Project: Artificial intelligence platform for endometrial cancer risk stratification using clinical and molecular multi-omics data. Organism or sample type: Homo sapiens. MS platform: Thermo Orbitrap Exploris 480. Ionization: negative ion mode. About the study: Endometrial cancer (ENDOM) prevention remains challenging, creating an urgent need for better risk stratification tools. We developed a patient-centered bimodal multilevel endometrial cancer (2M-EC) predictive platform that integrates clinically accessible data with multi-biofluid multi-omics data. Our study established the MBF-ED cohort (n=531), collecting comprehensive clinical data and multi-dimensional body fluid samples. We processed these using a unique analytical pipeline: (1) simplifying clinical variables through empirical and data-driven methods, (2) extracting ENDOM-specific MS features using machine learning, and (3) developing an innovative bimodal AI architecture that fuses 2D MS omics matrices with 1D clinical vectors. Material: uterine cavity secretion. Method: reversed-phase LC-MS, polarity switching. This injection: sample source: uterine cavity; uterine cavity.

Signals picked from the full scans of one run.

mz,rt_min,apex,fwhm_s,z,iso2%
178.051,5.48,2.7e6,4,-,-
117.929,5.48,7.5e5,16,-,-
374.118,5.48,4.4e5,5,-,-
263.028,5.48,4.3e5,3,-,-
183.005,5.49,1.1e6,5,-,-
268.083,5.49,7.6e5,4,1,-
183.103,5.49,4.3e5,6,-,-
345.145,5.51,9.6e5,3,1,-
122.033,5.52,2.3e6,9,-,-
143.108,5.52,2.0e6,4,1,-
138.020,5.52,1.7e6,3,-,-
206.086,5.52,5.1e5,4,-,-
307.048,5.52,4.5e5,7,-,-
868.056,5.52,4.1e5,4,3,-
173.118,5.53,8.5e5,4,-,-
514.183,5.53,5.4e5,5,1,-
416.128,5.53,5.2e5,4,-,-
146.966,5.54,4.4e6,5,-,-
145.087,5.54,1.2e6,5,-,-
201.067,5.54,9.5e5,3,-,-
375.120,5.55,9.6e5,4,1,-
314.103,5.55,4.7e5,4,-,-
353.112,5.56,6.9e5,3,-,-
231.114,5.56,6.8e5,3,-,-
269.129,5.56,6.5e5,4,1,-
194.046,5.56,5.2e5,4,-,-
226.018,5.56,4.8e5,5,-,-
287.140,5.56,3.8e5,4,-,-
539.250,5.57,3.1e6,4,1,-
228.070,5.57,1.3e6,4,1,17
389.135,5.58,7.5e5,4,1,-
357.109,5.58,4.9e5,5,-,-
315.098,5.58,4.1e5,13,-,-
283.969,5.59,2.3e6,4,1,12
204.012,5.59,6.4e5,4,-,-
119.947,5.59,3.7e5,42,-,-
385.169,5.61,1.6e6,4,1,-
159.056,5.61,6.9e5,3,-,-
504.178,5.62,2.5e6,4,1,-
525.270,5.62,1.1e6,3,1,-
103.040,5.62,1.1e6,3,-,-
526.161,5.62,6.3e5,3,1,-
150.002,5.62,4.8e5,3,-,-
256.155,5.62,4.8e5,4,-,-
214.145,5.63,4.2e6,4,1,-
329.176,5.63,3.7e6,3,1,-
345.145,5.63,1.2e6,5,1,-
422.182,5.63,9.4e5,3,1,-
253.106,5.63,6.6e5,4,-,-
283.118,5.63,6.3e5,4,-,-
301.181,5.63,4.8e5,3,-,-
624.744,5.63,4.7e5,4,2,-
236.127,5.63,4.1e5,3,-,-
162.056,5.64,4.2e6,4,1,-
178.051,5.64,3.3e6,4,1,-
134.061,5.64,2.9e6,4,1,-
416.128,5.64,7.0e5,4,-,-
263.028,5.64,5.1e5,4,-,-
199.098,5.65,8.8e5,4,-,-
540.202,5.65,3.8e5,4,-,-
96.970,5.66,1.2e6,3,-,-
369.155,5.66,1.1e6,4,1,-
103.040,5.66,9.7e5,4,-,-
313.119,5.67,3.5e6,5,1,-
335.101,5.67,4.2e5,5,-,-
132.923,5.68,5.9e5,5,-,-
242.988,5.69,9.9e5,7,-,-
245.139,5.69,4.2e5,4,-,-
119.050,5.69,4.1e5,4,-,-
244.985,5.69,3.8e5,7,-,-
331.191,5.70,1.7e6,3,1,-
319.170,5.70,1.1e6,3,-,-
346.180,5.70,8.8e5,3,-,-
421.223,5.70,6.8e5,3,1,-
424.198,5.70,4.1e5,3,1,-
331.130,5.72,3.0e6,4,1,-
481.244,5.72,9.4e5,4,1,-
185.118,5.72,7.1e5,5,-,-
226.181,5.72,6.6e5,4,-,-
89.024,5.73,3.2e6,9,-,-
103.040,5.73,1.1e6,11,-,-
355.260,5.73,1.0e6,4,1,-
503.254,5.73,7.4e5,5,1,-
132.923,5.73,7.1e5,3,-,-
307.028,5.73,4.0e5,4,-,-
169.087,5.73,3.9e5,5,-,-
414.168,5.75,8.4e5,5,1,-
117.929,5.75,7.0e5,5,-,-
223.028,5.75,6.6e5,4,-,-
927.997,5.75,6.4e5,3,2,-
411.193,5.76,2.3e6,5,1,-
351.172,5.76,2.0e6,6,1,-
345.145,5.76,1.3e6,4,1,-
188.072,5.77,3.7e6,3,1,-
73.029,5.77,7.6e5,4,-,-
255.171,5.77,6.0e5,3,-,-
241.098,5.77,5.8e5,4,-,-
270.075,5.77,4.7e5,3,-,-
433.176,5.77,4.1e5,5,-,-
341.244,5.78,1.1e6,4,1,-
1053.002,5.78,4.2e5,3,2,-
101.061,5.79,7.6e5,16,-,-
261.074,5.80,6.1e5,3,-,-
688.378,5.80,3.7e5,3,2,-
115.076,5.84,8.0e5,11,-,-
349.180,5.84,4.1e5,4,-,-
227.129,5.85,5.9e5,5,-,-
962.439,5.85,5.8e5,5,2,-
435.202,5.85,4.9e5,3,-,-
159.103,5.87,2.1e6,3,1,-
241.106,5.87,5.9e5,3,-,-
244.080,5.87,4.2e5,3,-,-
73.029,5.88,6.1e5,5,-,-
225.113,5.88,4.2e5,6,-,-
223.095,5.89,1.1e6,3,1,-
229.098,5.89,7.0e5,5,-,-
226.181,5.89,4.0e5,6,-,-
149.061,5.90,1.1e6,4,-,-
246.950,5.93,3.5e6,5,-,-
213.113,5.93,8.6e5,3,1,-
157.087,5.93,8.0e5,4,-,-
345.146,5.93,7.9e5,4,1,-
283.203,5.93,4.6e5,3,-,-
103.040,5.94,9.1e5,4,-,-
527.213,5.94,6.8e5,4,1,-
269.139,5.94,5.1e5,6,1,-
241.098,5.94,4.7e5,4,-,-
383.153,5.96,2.4e6,4,1,-
541.265,5.97,5.9e5,4,1,-
209.108,5.97,4.1e5,3,-,-
169.123,5.98,1.5e6,4,1,-
187.134,5.98,7.4e5,5,-,-
135.045,5.98,6.9e5,5,-,-
73.029,5.98,6.6e5,8,-,-
459.141,5.99,7.8e5,4,1,-
250.142,6.00,1.6e6,4,1,-
310.163,6.00,8.0e5,3,-,-
211.134,6.00,6.4e5,4,-,-
315.098,6.00,4.0e5,5,-,-
269.129,6.01,5.4e5,12,-,-
372.196,6.01,4.4e5,3,-,-
341.244,6.01,4.3e5,3,-,-
165.056,6.01,3.9e5,7,-,-
271.018,6.03,5.3e5,3,-,-
341.114,6.03,4.5e5,5,-,-
227.028,6.03,3.8e5,5,-,-
83.025,6.04,1.9e6,7,1,-
272.187,6.04,5.8e5,4,-,-
629.224,6.05,6.0e5,5,-,-
141.020,6.05,4.2e5,7,-,-
171.103,6.07,3.1e6,7,1,-
173.118,6.07,8.1e5,4,-,-
353.033,6.07,6.9e5,4,-,-
157.087,6.07,5.9e5,7,-,-
385.169,6.07,4.5e5,7,-,-
516.180,6.08,4.9e5,5,-,-
180.031,6.08,4.2e5,5,-,-
290.064,6.08,4.2e5,6,-,-
197.079,6.09,2.8e6,4,1,-
387.184,6.09,1.4e6,3,-,-
435.199,6.09,9.8e5,6,-,-
92.320,6.09,8.6e5,3,-,-
73.029,6.09,7.5e5,133,-,-
291.007,6.09,5.7e5,25,-,-
236.971,6.09,5.3e5,172,-,-
202.987,6.09,4.8e5,129,-,-
111.009,6.09,4.5e5,3,-,-
239.129,6.09,4.3e5,8,-,-
407.231,6.09,3.8e5,3,-,-
96.960,6.10,2.4e6,60,-,-
305.023,6.10,2.0e6,53,-,-
253.107,6.10,1.8e6,4,-,-
201.113,6.10,1.6e6,4,-,-
431.291,6.10,1.6e6,3,-,-
132.923,6.10,1.3e6,17,-,-
103.040,6.10,1.2e6,13,-,-
99.926,6.10,1.0e6,23,-,-
125.097,6.10,5.3e5,5,-,-
399.286,6.10,4.7e5,5,-,-
386.008,6.10,4.1e5,5,-,-
283.117,6.10,4.1e5,5,-,-
299.103,6.10,4.1e5,5,-,-
563.214,6.10,3.9e5,5,-,-
180.989,6.10,3.7e5,6,-,-
291.244,6.11,2.6e6,5,-,-
101.934,6.11,1.5e6,17,-,-
597.234,6.11,1.1e6,5,1,-
213.113,6.11,7.1e5,5,-,-
185.118,6.11,6.6e5,5,-,-
159.527,6.11,5.9e5,3,-,-
253.098,6.11,5.1e5,5,-,-
301.144,6.12,1.3e6,3,-,-
541.265,6.12,1.0e6,3,-,-
227.108,6.14,1.4e6,5,-,-
245.049,6.14,1.2e6,4,-,-
469.029,6.14,5.5e5,52,-,-
469.237,6.14,4.0e5,3,-,-
78.959,6.15,1.0e6,29,-,-
223.020,6.15,8.7e5,173,-,-
225.113,6.15,7.8e5,5,-,-
